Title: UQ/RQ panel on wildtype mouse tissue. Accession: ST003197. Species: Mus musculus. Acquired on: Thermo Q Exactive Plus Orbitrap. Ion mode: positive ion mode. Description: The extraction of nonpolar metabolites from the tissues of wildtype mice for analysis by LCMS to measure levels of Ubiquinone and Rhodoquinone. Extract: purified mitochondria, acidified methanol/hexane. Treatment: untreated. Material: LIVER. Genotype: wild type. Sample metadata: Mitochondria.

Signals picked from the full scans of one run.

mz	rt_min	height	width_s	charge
900.571	10.70	3.5e4	3	-
821.593	10.70	3.2e4	21	-
901.556	10.70	2.8e4	14	-
928.756	10.70	3.5e4	1	-
900.550	10.70	3.9e4	3	-
880.582	10.71	2.2e4	15	-
773.588	10.71	2.0e4	12	-
872.712	10.71	1.9e4	4	-
940.473	10.71	2.2e4	29	-
862.558	10.71	3.1e4	4	-
913.437	10.71	2.6e4	3	-
822.590	10.71	2.5e4	50	-
754.477	10.72	2.2e4	2	-
854.427	10.72	1.8e4	1	-
814.677	10.73	4.6e4	5	-
914.455	10.73	1.9e4	7	-
907.518	10.73	5.0e4	3	-
841.437	10.73	2.4e4	2	-
848.454	10.73	2.4e4	2	-
826.484	10.73	2.3e4	1	-
900.549	10.73	3.4e4	2	-
853.569	10.73	3.1e4	6	-
815.702	10.74	2.8e4	6	-
929.760	10.74	2.4e4	1	-
856.439	10.74	3.0e4	10	-
865.455	10.74	2.5e4	13	-
884.540	10.74	4.1e4	30	-
864.427	10.74	3.5e4	10	-
913.438	10.74	3.0e4	1	-
822.439	10.75	2.4e4	1	-
794.437	10.75	2.2e4	15	1
900.573	10.76	2.9e4	1	-
716.318	10.76	2.4e4	9	-
908.532	10.76	2.8e4	3	-
874.509	10.76	2.5e4	8	-
804.497	10.76	5.5e4	2	1
841.450	10.76	2.0e4	1	-
854.417	10.77	1.9e4	2	-
848.475	10.77	1.9e4	7	-
873.528	10.77	1.8e4	2	-
